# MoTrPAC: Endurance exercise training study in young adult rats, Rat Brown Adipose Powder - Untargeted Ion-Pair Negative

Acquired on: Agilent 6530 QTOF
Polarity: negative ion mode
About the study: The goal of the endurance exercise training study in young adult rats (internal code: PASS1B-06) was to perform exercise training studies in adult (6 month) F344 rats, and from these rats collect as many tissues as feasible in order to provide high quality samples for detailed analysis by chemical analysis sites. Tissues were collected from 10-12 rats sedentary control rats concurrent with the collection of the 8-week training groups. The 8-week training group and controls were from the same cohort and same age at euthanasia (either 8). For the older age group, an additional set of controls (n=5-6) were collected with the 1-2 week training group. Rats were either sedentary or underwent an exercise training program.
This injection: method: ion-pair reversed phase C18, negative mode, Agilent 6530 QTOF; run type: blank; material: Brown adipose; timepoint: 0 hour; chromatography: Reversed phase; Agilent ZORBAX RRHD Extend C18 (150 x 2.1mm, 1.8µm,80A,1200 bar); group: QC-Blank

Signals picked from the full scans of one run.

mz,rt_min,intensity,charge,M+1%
491.009,2.98,2.6e3,-,-
329.001,2.98,2.4e3,-,-
411.040,2.98,1.9e3,-,-
384.919,2.98,1.9e3,-,-
391.035,2.98,1.5e3,-,-
502.967,3.00,3.3e3,-,-
587.002,3.00,3.2e3,-,-
451.057,3.00,2.4e3,-,-
484.988,3.00,2.3e3,-,-
397.053,3.00,1.7e3,-,-
389.021,3.00,1.7e3,-,-
620.923,3.00,1.7e3,-,-
493.041,3.00,1.7e3,-,-
466.922,3.00,1.6e3,-,-
281.111,3.00,1.5e3,-,-
506.982,3.00,1.5e3,-,-
469.029,3.02,3.2e3,-,-
411.002,3.02,2.2e3,-,-
536.911,3.02,2.1e3,-,-
652.913,3.03,2.4e3,-,-
566.995,3.03,2.2e3,-,-
448.997,3.03,1.6e3,-,-
710.887,3.07,2.0e3,-,-
700.930,3.07,1.7e3,-,-
214.859,3.07,1.5e3,-,-
296.096,3.08,2.9e3,-,-
449.911,3.08,2.0e3,-,-
530.917,3.08,1.9e3,-,-
538.920,3.08,1.9e3,-,-
662.935,3.08,1.7e3,-,-
772.908,3.08,1.6e3,-,-
472.057,3.08,1.5e3,-,-
682.943,3.08,1.5e3,-,-
100.934,3.10,2.4e3,-,-
718.915,3.10,1.7e3,-,-
554.967,3.10,1.7e3,-,-
538.929,3.10,1.5e3,-,-
629.879,3.12,1.8e3,-,-
654.923,3.12,1.8e3,-,-
738.957,3.12,1.8e3,-,-
371.891,3.12,1.7e3,-,-
218.854,3.12,1.5e3,-,-
536.919,3.13,2.1e3,-,-
636.879,3.13,2.1e3,-,-
358.964,3.13,2.0e3,-,-
708.880,3.13,1.7e3,-,-
507.925,3.13,1.7e3,-,-
632.876,3.13,1.6e3,-,-
707.876,3.13,1.6e3,-,-
535.922,3.13,1.5e3,-,-
438.956,3.13,1.5e3,-,-
478.967,3.15,1.6e3,-,-
655.905,3.15,1.6e3,-,-
596.947,3.15,1.5e3,-,-
838.945,3.15,1.5e3,-,-
698.933,3.17,2.4e3,-,-
512.937,3.17,2.3e3,-,-
693.922,3.17,1.9e3,-,-
634.944,3.17,1.9e3,-,-
408.834,3.17,1.8e3,-,-
402.969,3.17,1.7e3,-,-
776.917,3.17,1.7e3,-,-
446.905,3.17,1.6e3,-,-
735.917,3.17,1.5e3,-,-
456.930,3.17,1.5e3,-,-
625.877,3.17,1.5e3,-,-
347.011,3.17,1.5e3,-,-
480.881,3.18,2.4e3,-,-
692.917,3.18,2.4e3,-,-
303.902,3.18,2.4e3,-,-
574.843,3.18,2.2e3,-,-
720.972,3.18,2.1e3,-,-
556.871,3.18,2.0e3,-,-
694.905,3.18,2.0e3,-,-
230.871,3.18,1.9e3,-,-
492.828,3.18,1.8e3,-,-
656.840,3.18,1.8e3,-,-
669.935,3.18,1.7e3,-,-
660.908,3.18,1.6e3,-,-
237.973,3.18,1.5e3,-,-
468.886,3.20,1.8e3,-,-
442.974,3.20,1.8e3,-,-
445.815,3.20,1.6e3,-,-
314.873,3.21,3.4e3,-,-
474.857,3.21,1.9e3,-,-
662.924,3.21,1.8e3,-,-
619.915,3.21,1.5e3,-,-
572.842,3.23,3.0e3,-,-
734.911,3.23,2.4e3,-,-
460.953,3.23,2.3e3,-,-
716.935,3.23,2.1e3,-,-
227.921,3.23,1.8e3,-,-
535.918,3.23,1.7e3,-,-
623.880,3.23,1.6e3,-,-
436.949,3.25,3.1e3,-,-
652.916,3.25,2.4e3,-,-
816.920,3.25,1.8e3,-,-
568.932,3.25,1.7e3,-,-
507.863,3.25,1.5e3,-,-
554.874,3.26,3.4e3,1,37
393.966,3.26,2.2e3,-,-
428.935,3.26,1.9e3,-,-
626.871,3.26,1.9e3,-,-
496.929,3.26,1.8e3,-,-
570.921,3.26,1.8e3,-,-
360.975,3.26,1.6e3,-,-
562.883,3.26,1.5e3,-,-
578.931,3.28,2.1e3,-,-
374.892,3.28,1.9e3,-,-
513.949,3.28,1.8e3,-,-
274.918,3.28,1.8e3,-,-
454.907,3.28,1.7e3,-,-
553.946,3.28,1.7e3,-,-
584.938,3.28,1.7e3,-,-
578.922,3.30,2.2e3,-,-
756.947,3.30,2.0e3,-,-
414.929,3.30,1.7e3,-,-
202.988,3.31,2.7e3,-,-
647.898,3.31,1.7e3,-,-
694.913,3.33,2.1e3,-,-
442.972,3.33,2.0e3,-,-
458.927,3.33,1.8e3,-,-
456.931,3.33,1.6e3,-,-
477.957,3.33,1.5e3,-,-
536.912,3.35,2.5e3,-,-
669.937,3.35,2.1e3,-,-
769.909,3.35,1.7e3,-,-
622.973,3.36,2.0e3,-,-
416.933,3.36,1.8e3,-,-
560.947,3.38,2.1e3,-,-
392.856,3.38,2.0e3,-,-
689.905,3.38,2.0e3,-,-
636.895,3.38,1.8e3,-,-
410.828,3.38,1.8e3,-,-
631.873,3.38,1.7e3,-,-
496.925,3.38,1.7e3,-,-
316.870,3.38,1.6e3,-,-
485.884,3.38,1.6e3,-,-
537.918,3.38,1.6e3,-,-
525.901,3.40,2.1e3,-,-
571.906,3.40,1.9e3,-,-
542.947,3.40,1.9e3,-,-
420.932,3.40,1.8e3,-,-
596.853,3.40,1.7e3,-,-
585.853,3.40,1.5e3,-,-
440.970,3.41,4.1e3,-,-
540.970,3.41,2.7e3,-,-
522.971,3.41,2.5e3,-,-
732.918,3.41,1.9e3,-,-
586.929,3.41,1.8e3,-,-
705.885,3.41,1.6e3,-,-
652.909,3.43,2.0e3,-,-
682.952,3.43,1.8e3,-,-
212.918,3.43,1.5e3,-,-
502.941,3.45,1.9e3,-,-
127.002,3.45,1.9e3,-,-
747.856,3.45,1.6e3,-,-
718.918,3.45,1.6e3,-,-
552.942,3.45,1.5e3,-,-
384.965,3.48,1.6e3,-,-
600.954,3.50,2.2e3,-,-
430.949,3.50,1.7e3,-,-
632.874,3.51,1.9e3,-,-
408.832,3.51,1.9e3,-,-
505.933,3.51,1.5e3,-,-
484.970,3.53,2.0e3,-,-
527.818,3.53,1.8e3,-,-
458.968,3.53,1.8e3,-,-
378.949,3.53,1.7e3,-,-
425.925,3.53,1.7e3,-,-
544.876,3.53,1.7e3,-,-
749.858,3.53,1.7e3,-,-
615.940,3.53,1.6e3,-,-
626.878,3.53,1.5e3,-,-
696.859,3.53,1.5e3,-,-
546.869,3.53,1.5e3,-,-
376.923,3.55,2.2e3,-,-
428.932,3.55,2.0e3,-,-
389.935,3.55,1.9e3,-,-
650.902,3.55,1.8e3,-,-
698.927,3.55,1.7e3,-,-
707.870,3.55,1.7e3,-,-
466.969,3.55,1.7e3,-,-
617.928,3.55,1.5e3,-,-
650.931,3.56,2.2e3,-,-
575.948,3.56,1.9e3,-,-
209.963,3.56,1.7e3,-,-
607.901,3.58,2.4e3,-,-
205.846,3.58,2.1e3,-,-
636.884,3.58,1.8e3,-,-
585.846,3.58,1.8e3,-,-
449.975,3.58,1.7e3,-,-
654.907,3.58,1.5e3,-,-
562.881,3.58,1.5e3,-,-
616.932,3.60,2.8e3,-,-
550.887,3.60,2.5e3,-,-
613.917,3.60,2.2e3,-,-
640.958,3.60,2.2e3,-,-
623.874,3.60,1.9e3,-,-
698.938,3.60,1.9e3,-,-
